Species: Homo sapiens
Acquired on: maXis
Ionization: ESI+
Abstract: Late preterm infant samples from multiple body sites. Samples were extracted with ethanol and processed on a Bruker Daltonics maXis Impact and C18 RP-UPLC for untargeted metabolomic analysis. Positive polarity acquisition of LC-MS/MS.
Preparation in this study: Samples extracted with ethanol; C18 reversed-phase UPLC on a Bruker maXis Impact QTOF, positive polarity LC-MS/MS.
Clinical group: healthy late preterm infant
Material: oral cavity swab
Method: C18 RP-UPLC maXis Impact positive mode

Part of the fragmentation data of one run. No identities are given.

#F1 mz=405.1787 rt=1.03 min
105.0319 11
149.0607 5
163.0746 7
181.0506 11
199.0642 40
200.0700 10
207.0523 5
217.0742 100
218.0771 11
227.0591 12
235.0839 33
236.0920 6
243.0833 5
245.0692 74
263.0805 52
264.0833 7
341.1611 5

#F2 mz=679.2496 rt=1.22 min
337.1042 56
338.1077 10
339.1104 2
365.1351 100
366.1403 19

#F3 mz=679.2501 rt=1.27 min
337.1042 55
338.1086 11
339.1093 3
365.1355 100
366.1377 20
367.1396 4

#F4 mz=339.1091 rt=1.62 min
105.0334 38
139.0381 11
160.9938 4
163.0740 28
215.0222 8
271.0701 12
285.0655 5
337.1038 100
339.1136 4

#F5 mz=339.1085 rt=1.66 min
105.0335 39
139.0404 5
149.0615 4
163.0743 27
179.0005 5
215.0253 7
271.0730 9
337.1034 100

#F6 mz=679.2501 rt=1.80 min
337.1030 52
338.1066 10
365.1343 100
366.1389 19
367.1434 4

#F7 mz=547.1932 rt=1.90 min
233.0775 12
337.1036 100
338.1070 19
339.1083 3

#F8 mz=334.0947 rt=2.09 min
105.0340 28
106.0360 4
149.0590 100
150.0626 11

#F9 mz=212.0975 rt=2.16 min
77.0401 11
95.0494 8
105.0342 100
106.0369 12
149.0589 61
150.0616 5

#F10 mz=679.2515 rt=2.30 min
337.1029 51
338.1056 10
339.1053 2
365.0828 4
365.1340 100
366.1391 22
367.1428 2

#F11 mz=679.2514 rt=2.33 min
337.1031 54
338.1083 12
365.1342 100
366.1401 26
367.1394 4
493.1658 3

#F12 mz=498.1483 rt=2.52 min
87.0448 4
97.0306 3
125.0591 3
133.0496 8
153.0539 20
154.0606 8
170.0578 6
185.0800 100
186.0837 7
194.0569 4
197.0798 7
209.0794 12
227.0909 11
237.0279 3
251.0911 3
251.1240 5
259.0633 4
263.0883 3
268.0692 3
281.1003 5
317.0798 5
403.0922 4

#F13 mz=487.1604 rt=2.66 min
149.0587 2
209.0774 45
210.0809 3
217.1335 3
226.0247 4
261.0603 3
301.0713 100
302.0728 17
303.0674 5
319.0809 3

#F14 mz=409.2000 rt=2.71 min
105.0331 10
149.0592 9
179.0030 8
261.0651 9
347.1683 9
391.1929 100
392.1970 13
407.1882 62

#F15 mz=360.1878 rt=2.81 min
70.0665 20
105.0324 70
106.0349 5
116.0717 19
120.0804 24
149.0575 4
163.0746 100
164.0770 10
181.0489 4
205.0882 3
213.1236 4
217.1319 36
218.1391 5
233.0730 4
245.1274 5
263.1374 12

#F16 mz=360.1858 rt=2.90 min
70.0676 8
105.0335 79
106.0372 4
116.0687 10
120.0797 23
147.0446 5
149.0606 5
162.0674 4
163.0311 4
163.0743 100
164.0782 12
213.1234 5
215.0230 4
217.1326 34
245.1237 4
263.1364 7
360.1827 6

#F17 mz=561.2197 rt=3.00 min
213.0420 9
231.0521 40
232.0557 3
249.0629 76
250.0667 7
267.0731 2
337.1026 5
387.1315 100
388.1345 16
389.1397 4
405.1402 5

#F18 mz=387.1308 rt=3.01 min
105.0342 2
157.0161 3
175.0273 2
193.0369 3
195.0320 9
213.0424 35
231.0523 100
232.0554 6
249.0630 84
250.0668 6
387.1309 4

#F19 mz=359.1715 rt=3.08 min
97.0676 2
105.0331 35
125.0958 2
163.0748 49
164.0800 4
167.0691 3
181.0518 7
197.0477 3
199.0625 29
200.0669 2
215.0594 9
217.0729 73
218.0754 6
233.0700 17
235.0839 100
236.0876 10
237.0870 3
253.0976 5

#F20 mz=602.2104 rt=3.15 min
167.0703 3
219.0987 2
249.1107 100
250.1148 16
251.1226 3
267.1211 3
365.1363 2
495.1521 3
602.2148 2

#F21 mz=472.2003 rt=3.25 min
77.0610 5
151.0395 7
158.0822 4
171.0893 9
191.0792 4
233.0784 8
247.0840 6
249.1116 4
261.1039 8
265.1023 9
265.1378 5
275.0781 7
283.1563 4
293.0915 4
343.1091 4
408.2380 4
454.1893 37
455.1902 8
456.1888 4
469.2174 6
469.2784 7
472.2017 100

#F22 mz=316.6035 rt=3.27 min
98.9762 4
105.0336 32
106.0363 3
116.9854 2
149.0589 100
150.0619 11
151.0379 3
159.0773 2
167.0689 6
187.0741 3
249.1094 6

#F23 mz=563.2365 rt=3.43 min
123.0440 3
181.0504 2
227.0565 4
245.0679 12
247.0925 6
261.1105 4
263.0788 23
264.0804 2
267.1555 7
275.1248 2
279.1216 6
293.1350 3
299.0900 2
301.0945 38
302.0982 5
303.0877 3
317.0674 2
319.1049 100
320.1071 12
321.1160 3
337.1043 5
563.2348 8

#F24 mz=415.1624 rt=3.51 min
167.0685 3
173.0586 4
189.0417 4
205.0842 5
209.0469 5
217.0842 3
227.0573 31
228.0596 2
245.0681 91
246.0723 8
263.0788 100
264.0819 10
281.0883 6
415.1638 6

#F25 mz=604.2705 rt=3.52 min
227.0581 6
245.0683 24
246.0721 2
263.0787 52
264.0820 5
281.0893 3
415.1625 100
416.1659 21
417.1664 4
433.1718 5

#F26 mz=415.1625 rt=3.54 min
173.0599 2
189.0420 4
209.0475 4
227.0579 29
245.0682 93
246.0719 10
263.0788 100
264.0826 9
265.0818 2
281.0884 8
415.1637 6

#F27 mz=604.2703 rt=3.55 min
227.0576 7
245.0679 27
246.0719 3
263.0787 59
264.0823 6
281.0900 4
415.1625 100
416.1659 20
417.1663 4
433.1727 5

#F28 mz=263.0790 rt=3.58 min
99.0432 54
105.0699 44
109.0999 47
119.0849 53
131.0855 74
137.0594 43
145.0651 75
149.0958 70
159.0801 47
161.0604 100
189.0430 64
190.0615 85
197.0107 75
217.0872 56
227.0606 54
245.0704 69
261.1246 47
263.0799 58

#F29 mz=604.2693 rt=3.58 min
151.0379 4
167.0690 5
181.0482 16
227.0562 6
245.0684 25
255.0867 6
263.0781 65
264.0831 6
265.1411 12
291.1191 9
307.1503 13
308.1490 3
319.1469 4
323.1395 3
337.1011 13
365.1362 14
365.1883 3
415.1622 100
416.1661 16
417.1664 5
433.1740 4
569.1978 4

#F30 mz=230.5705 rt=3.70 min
77.0397 7
95.0492 14
100.9906 3
105.0339 100
106.0369 9
117.0006 4
119.0015 4
137.0107 3
145.0171 4
149.0588 47
150.0622 7
160.9903 18
163.0262 7
179.0000 39
180.0036 3
181.0386 4
197.0109 72
198.0156 6
215.0211 92
216.0243 7
219.0132 2

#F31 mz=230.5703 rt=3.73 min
77.0394 9
95.0491 11
105.0337 100
106.0376 10
117.0002 4
119.0005 4
145.0170 3
149.0587 41
150.0617 7
160.9899 17
163.0258 6
179.0006 37
180.0050 3
181.0369 3
197.0111 59
198.0142 4
202.0103 2
215.0213 87
216.0242 8

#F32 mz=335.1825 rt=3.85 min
105.0333 37
106.0368 9
107.0459 5
149.0590 100
149.0969 5
150.0627 38
151.0382 6
151.0695 4
160.9909 7
179.0006 13
181.0463 6
191.0587 5
197.0108 32
204.1013 6
209.0672 6
215.0215 42
221.0796 6
235.0925 5
285.0635 16
333.0614 16
333.1670 10
335.1835 84

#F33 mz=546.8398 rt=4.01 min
89.0602 5
133.0861 6
163.0391 4
181.0505 3
233.0783 15
335.1437 2
335.1812 2
337.1035 100
338.1072 18
339.1099 4

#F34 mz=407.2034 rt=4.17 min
97.0659 5
105.0330 7
123.0828 5
139.0730 4
149.0577 5
173.1313 4
215.0239 5
233.0816 4
233.1125 14
235.0819 5
251.1230 100
252.1279 11
257.0457 4
265.1384 6
285.0644 5
293.0945 5
293.1352 21
389.1913 15
405.1398 6
405.1869 25
405.2211 13
407.2015 99

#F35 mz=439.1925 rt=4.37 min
105.0317 6
109.0644 7
137.0598 7
149.0583 8
149.0981 6
151.0740 7
179.0676 6
181.0755 6
197.0121 6
215.0196 19
233.0782 18
267.0546 8
269.1236 10
279.1551 6
281.0728 10
287.0858 7
378.2630 10
419.2719 6
436.2394 22
437.2495 62
437.2852 100
439.1898 60

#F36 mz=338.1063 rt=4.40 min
107.0850 23
111.0833 15
124.0818 30
125.0955 19
131.0869 16
133.1020 19
135.0829 15
149.0937 26
151.0380 15
157.1020 16
167.0696 43
197.0102 16
209.1187 20
215.0231 39
255.0866 18
273.1010 57
291.1094 74
309.1070 19
335.1847 29
336.1862 100
336.2233 17
338.1063 84

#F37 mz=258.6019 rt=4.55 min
77.0402 4
95.0496 6
105.0339 100
106.0370 10
112.9895 2
131.0022 2
133.0171 4
151.0284 3
160.9901 12
163.0745 36
164.0782 5
179.0009 29
191.0582 3
193.0164 2
197.0109 50
198.0156 3
209.0679 3
211.0275 5
215.0218 61
216.0245 5
229.0368 3
233.0324 4

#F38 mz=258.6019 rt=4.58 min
56.9683 2
95.0498 6
105.0338 100
106.0373 10
133.0175 4
151.0269 3
160.9915 10
163.0749 36
164.0780 5
179.0001 26
180.0052 2
183.0346 2
191.0582 3
197.0110 40
198.0148 3
209.0677 3
211.0278 6
215.0209 58
216.0256 6
229.0363 3
233.0335 6

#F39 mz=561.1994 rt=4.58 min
178.9997 11
197.0112 29
198.0150 3
215.0218 33
255.0531 8
261.1081 17
262.1109 4
277.0754 6
295.0833 35
296.0869 5
313.0937 44
314.0981 11
321.1664 9
323.0792 100
323.1474 6
323.1780 5
324.0816 16
325.1985 3
337.1019 4
341.0885 71
342.0923 10
515.1988 3

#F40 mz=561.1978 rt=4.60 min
160.9896 6
179.0008 13
197.0111 24
215.0214 35
237.0459 3
255.0522 8
261.1092 15
262.1099 4
277.0738 6
295.0834 35
296.0895 7
313.0945 43
314.0991 6
321.1650 5
323.0797 100
323.1452 5
323.1844 6
324.0821 18
341.0889 78
342.0932 13
515.1975 3
559.2877 3

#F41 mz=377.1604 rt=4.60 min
105.0335 24
145.0697 4
149.0592 5
157.0526 4
160.9909 11
163.0744 3
179.0006 28
191.0578 10
197.0110 36
197.0829 19
206.0857 13
209.0664 13
215.0205 54
216.0244 5
255.0509 4
258.1005 100
259.1015 4
277.0720 11
295.0844 43
296.0856 5
313.0935 24
314.0986 3

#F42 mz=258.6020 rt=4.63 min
95.0494 4
105.0338 82
106.0371 6
112.9914 3
117.0017 3
131.0012 3
133.0174 3
149.0111 3
160.9902 18
163.0744 29
164.0776 5
173.0475 3
179.0007 42
180.0045 3
189.0417 3
191.0578 6
197.0113 71
198.0147 6
209.0684 3
215.0216 100
216.0247 10
233.0315 6

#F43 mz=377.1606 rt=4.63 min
105.0339 26
145.0695 11
154.0736 3
160.9908 11
173.0484 4
179.0009 25
191.0580 10
197.0111 43
197.0822 20
206.0872 12
209.0667 10
215.0216 64
216.0253 5
233.0317 4
255.0518 4
258.1005 100
259.1030 5
277.0726 9
295.0846 51
296.0890 7
313.0948 31
314.0982 4

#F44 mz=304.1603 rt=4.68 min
95.0840 10
105.0343 48
115.0061 8
160.9903 12
179.0010 38
191.0570 17
197.0110 73
213.0772 8
215.0215 100
216.0244 7
217.0712 14
229.0722 17
231.0855 17
247.0839 34
251.0956 15
261.0966 9
269.1036 58
270.1100 8
271.1214 13
287.1131 64
288.1196 8
295.0814 16

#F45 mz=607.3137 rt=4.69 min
247.0845 4
261.1080 11
262.1097 5
269.1058 8
277.2153 4
287.1151 10
295.2258 2
333.1745 3
337.1029 2
351.1832 11
353.2308 3
365.1345 13
366.1385 15
367.1390 5
367.2115 3
369.1950 40
370.1985 8
387.2051 100
388.2091 19
389.2123 3
605.3092 3
607.3168 9

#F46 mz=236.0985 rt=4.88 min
83.0865 8
105.0346 87
131.0015 13
149.0093 12
153.0219 30
163.0754 31
165.0203 8
171.0322 52
181.0533 9
183.0318 19
189.0426 100
191.0365 12
197.0472 14
199.0635 10
201.0446 17
207.0525 19
209.0479 33
215.0591 10
217.0723 12
219.0505 9
227.0580 97
231.0549 10

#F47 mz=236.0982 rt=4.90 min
105.0337 100
106.0387 5
131.0016 5
137.0291 4
149.0113 8
153.0233 7
157.0191 7
163.0731 28
171.0324 12
175.0277 8
183.0293 5
187.0252 5
189.0427 35
199.0631 5
201.0421 10
207.0526 11
209.0486 20
215.0179 5
227.0589 48

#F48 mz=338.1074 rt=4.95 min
105.0347 42
149.0905 36
150.9841 27
151.0536 23
179.0013 23
197.0098 36
215.0236 54
245.0694 28
247.0853 63
285.1011 30
318.2417 45
335.1826 28
336.1863 68
338.1052 100

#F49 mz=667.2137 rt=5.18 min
335.1884 3
337.1045 59
337.1972 3
338.1075 11
350.2008 3
351.1825 4
351.2158 6
353.0981 100
353.2265 5
354.1015 18
354.2320 2
355.1051 3
369.1928 2
371.1727 2
622.0308 4
665.2925 2
665.3441 4
665.3964 2

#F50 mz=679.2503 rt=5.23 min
335.1800 2
335.2174 5
337.1044 51
338.1076 11
349.1963 3
351.1801 2
351.2138 3
353.0990 44
354.1007 5
365.0655 2
365.1351 100
366.1408 22
367.1371 3
367.1803 2
367.2060 2
383.1724 3
676.3363 2
677.3724 3

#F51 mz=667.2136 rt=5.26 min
169.1014 4
227.1416 10
287.1621 7
335.1840 11
335.2155 14
337.1039 100
338.1071 20
351.1733 5
351.2122 6
353.0984 91
353.1916 6
353.2240 6
354.1019 16
369.1692 4
369.1949 5
429.1815 4
489.2126 10
549.2307 13
609.2509 29
610.2535 8
665.3190 7
665.3682 5

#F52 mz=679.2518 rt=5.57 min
337.1045 52
338.1070 8
351.2161 3
365.1356 100
365.1915 3
366.1392 24
367.1383 3
367.1749 3
367.2056 2
369.1953 2
383.1756 3
385.1898 9
677.3448 2
677.3970 4

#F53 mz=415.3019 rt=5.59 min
95.0850 6
105.0350 7
109.0979 4
125.0956 5
137.0957 4
149.0584 8
215.0250 4
229.0758 5
229.1452 5
389.2241 5
413.2838 10
415.3028 100

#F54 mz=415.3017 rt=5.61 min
81.0721 5
109.1009 4
119.0856 4
125.0944 5
147.0459 4
149.0616 8
153.0874 4
163.0760 4
179.0001 4
191.1043 4
217.0732 4
227.1216 4
285.0644 5
335.1950 4
413.2440 5
413.2911 12
415.3031 100

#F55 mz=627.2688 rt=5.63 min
213.1101 16
227.1275 36
228.1299 5
245.0682 8
249.0642 7
263.0792 17
287.0776 5
301.0954 7
401.1470 9
439.1626 43
440.1644 12
453.1795 23
454.1795 6
457.1742 35
458.1775 11
471.1921 13
542.0084 7
623.0316 5
624.0343 63
625.0380 13
625.3220 5
627.2681 100

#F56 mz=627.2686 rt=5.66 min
213.1113 24
227.1273 40
245.0692 10
249.0624 8
263.0793 16
301.0933 8
401.1434 8
415.1632 6
439.1654 41
440.1636 9
453.1781 23
457.1745 44
458.1771 7
471.1893 14
542.0089 9
623.0281 10
624.0339 100
624.3103 7
625.0383 16
625.3157 7
625.3376 7
627.2691 96

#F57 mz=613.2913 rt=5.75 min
125.0953 8
189.1105 5
213.1130 5
227.1285 29
245.0697 11
263.0788 21
301.0937 13
319.1060 5
337.1011 8
365.1376 5
387.1686 8
415.1647 5
425.1823 100
426.1889 23
429.1786 5
443.1983 11
453.1814 33
454.1906 6
471.1934 14
611.3024 21
611.3360 28
613.2903 87

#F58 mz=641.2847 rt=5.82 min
125.0978 3
189.1118 4
213.1119 3
227.0624 3
227.1270 63
228.1290 8
245.0675 10
263.0783 24
264.0807 3
301.0952 8
319.1057 3
337.1022 3
397.1550 4
415.1614 10
416.1692 3
453.1787 84
454.1834 17
455.1845 4
471.1889 40
472.1917 8
639.3353 4
641.2843 100

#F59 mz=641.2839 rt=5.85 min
125.0960 4
189.1128 6
227.0574 5
227.1271 62
228.1319 6
245.0689 15
263.0802 31
295.2258 4
301.0935 9
319.1097 5
335.2212 7
337.1029 6
397.1524 4
415.1622 13
453.1796 98
454.1830 21
455.1894 4
471.1888 47
472.1936 11
473.1944 3
639.3323 9
641.2854 100

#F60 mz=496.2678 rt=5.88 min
93.0694 5
95.0878 8
97.1022 7
107.0837 4
111.1185 5
121.0995 6
125.0983 4
149.1320 4
233.0777 4
237.2222 4
261.1103 11
285.0603 4
311.2575 100
312.2585 26
313.2627 6
324.2543 5
369.1919 5
381.0936 4
493.1905 5
493.2906 7
494.1843 5
494.3143 4

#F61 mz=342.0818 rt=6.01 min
77.0402 3
95.0502 6
105.0339 100
106.0371 7
149.0594 61
150.0622 6
150.9838 17
151.9865 2
163.0753 13
168.9941 8
176.9989 4
194.9738 4
195.0092 10
212.9837 19
220.9905 3
230.9935 5
238.9992 21
257.0128 2
265.0139 5
283.0261 21
284.0273 3
285.0267 2

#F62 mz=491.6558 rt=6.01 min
105.0339 39
106.0373 3
149.0594 62
150.0628 6
179.0012 4
184.0729 6
197.0118 6
215.0219 10
267.0534 6
273.0767 2
285.0638 9
334.0961 100
335.0990 12
336.0943 2
345.0648 3
371.0799 13
372.0833 3
389.0907 9
475.1069 30
476.1102 9

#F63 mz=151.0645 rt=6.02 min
77.0401 27
78.0436 3
95.0497 33
96.0531 4
105.0357 100
106.0386 16
149.0594 18
